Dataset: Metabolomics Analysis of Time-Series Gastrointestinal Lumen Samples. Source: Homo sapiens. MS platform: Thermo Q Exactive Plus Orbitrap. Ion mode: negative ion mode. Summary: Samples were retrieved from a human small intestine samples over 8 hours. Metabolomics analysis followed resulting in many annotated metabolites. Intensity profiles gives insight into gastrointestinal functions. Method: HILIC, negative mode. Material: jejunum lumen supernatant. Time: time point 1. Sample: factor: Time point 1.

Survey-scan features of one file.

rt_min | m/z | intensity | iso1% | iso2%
0.03 | 116.9190 | 1.9e5 | - | -
0.03 | 92.9262 | 2.6e5 | - | -
0.04 | 98.9373 | 1.1e5 | - | -
0.06 | 133.0124 | 5.4e4 | - | -
0.06 | 98.9373 | 1.3e5 | - | -
0.08 | 92.9262 | 2.4e5 | - | -
0.08 | 85.0026 | 6.8e4 | - | -
0.09 | 99.9239 | 1.1e5 | - | -
0.09 | 94.9233 | 1.9e5 | - | -
0.09 | 92.9262 | 2.6e5 | - | -
0.11 | 129.9344 | 7.7e4 | - | -
0.12 | 89.0226 | 3.8e5 | - | -
0.12 | 101.9319 | 3.1e5 | - | -
0.13 | 129.9344 | 6.8e4 | - | -
0.14 | 119.9451 | 1.1e5 | - | -
0.14 | 132.8659 | 5.4e5 | - | -
0.14 | 92.9262 | 2.5e5 | - | -
0.14 | 116.9190 | 1.7e5 | - | -
0.14 | 89.0226 | 3.4e5 | - | -
0.16 | 132.8659 | 5.3e5 | - | -
0.16 | 116.9190 | 1.7e5 | - | -
0.16 | 99.9239 | 1.3e5 | - | -
0.16 | 98.9050 | 8.5e4 | - | -
0.16 | 135.0087 | 6.3e4 | - | -
0.16 | 102.9469 | 6.7e4 | - | -
0.19 | 132.8659 | 5.3e5 | - | -
0.19 | 92.9262 | 2.5e5 | - | -
0.20 | 92.9262 | 2.5e5 | - | -
0.20 | 101.9319 | 3.2e5 | - | -
0.20 | 102.9550 | 9.0e4 | - | -
0.21 | 98.9373 | 1.3e5 | - | -
0.22 | 133.0123 | 5.6e4 | - | -
0.24 | 92.9262 | 2.4e5 | - | -
0.24 | 98.9373 | 1.2e5 | - | -
0.24 | 133.0124 | 5.3e4 | - | -
0.24 | 98.9050 | 8.6e4 | - | -
0.25 | 116.9190 | 1.8e5 | - | -
0.26 | 119.9451 | 1.1e5 | - | -
0.26 | 98.9373 | 1.3e5 | - | -
0.27 | 132.8659 | 5.1e5 | - | -
0.28 | 129.9344 | 8.0e4 | - | -
0.28 | 84.0073 | 2.0e5 | - | -
0.29 | 92.0236 | 5.5e4 | - | -
0.30 | 132.8660 | 5.3e5 | - | -
0.30 | 116.9190 | 1.7e5 | - | -
0.30 | 99.9240 | 1.2e5 | - | -
0.30 | 94.9233 | 1.8e5 | - | -
0.31 | 92.9262 | 2.7e5 | - | -
0.31 | 135.0087 | 5.9e4 | - | -
0.31 | 85.0026 | 7.3e4 | - | -
0.32 | 99.9240 | 1.3e5 | - | -
0.32 | 116.9190 | 1.7e5 | - | -
0.34 | 94.9233 | 1.8e5 | - | -
0.34 | 98.9374 | 1.4e5 | - | -
0.34 | 119.9451 | 1.2e5 | - | -
0.34 | 129.9345 | 8.2e4 | - | -
0.34 | 85.0026 | 8.1e4 | - | -
0.35 | 89.0226 | 4.3e5 | - | -
0.36 | 94.9233 | 1.6e5 | - | -
0.36 | 132.8660 | 5.4e5 | - | -
0.36 | 101.9319 | 3.3e5 | - | -
0.36 | 92.9262 | 2.8e5 | - | -
0.36 | 75.0070 | 7.7e4 | - | -
0.36 | 87.0070 | 7.5e4 | - | -
0.39 | 75.0070 | 8.1e4 | - | -
0.40 | 132.8660 | 5.2e5 | - | -
0.40 | 85.0026 | 8.6e4 | - | -
0.40 | 116.9190 | 1.7e5 | - | -
0.42 | 89.0226 | 4.3e5 | - | -
0.42 | 98.9374 | 1.4e5 | - | -
0.43 | 132.8660 | 5.0e5 | - | -
0.45 | 132.8659 | 4.8e5 | - | -
0.45 | 75.0070 | 7.5e4 | - | -
0.45 | 84.0073 | 1.9e5 | 5 | -
0.46 | 96.9583 | 1.2e5 | - | -
0.46 | 99.9240 | 1.2e5 | - | -
0.46 | 102.9550 | 8.7e4 | - | -
0.47 | 87.0070 | 8.2e4 | - | -
0.47 | 132.8659 | 5.1e5 | - | -
0.47 | 94.9233 | 1.7e5 | - | -
0.48 | 92.9262 | 2.6e5 | - | -
0.48 | 98.9373 | 1.4e5 | - | -
0.48 | 99.9239 | 1.3e5 | - | -
0.48 | 94.9233 | 1.8e5 | - | -
0.49 | 129.9344 | 7.6e4 | - | -
0.50 | 116.9190 | 1.9e5 | - | -
0.51 | 134.8931 | 1.2e5 | - | -
0.52 | 140.9842 | 1.2e5 | - | -
0.52 | 102.9550 | 9.2e4 | - | -
0.52 | 135.0087 | 6.5e4 | - | -
0.53 | 132.8659 | 5.1e5 | - | -
0.53 | 98.9373 | 1.3e5 | - | -
0.54 | 132.8660 | 4.8e5 | - | -
0.54 | 92.9262 | 2.5e5 | - | -
0.54 | 116.9190 | 1.6e5 | - | -
0.55 | 85.0026 | 7.2e4 | - | -
0.56 | 99.9240 | 1.3e5 | - | -
0.56 | 116.9190 | 2.1e5 | - | -
0.57 | 132.8660 | 5.0e5 | - | -
0.57 | 85.0026 | 6.9e4 | - | -
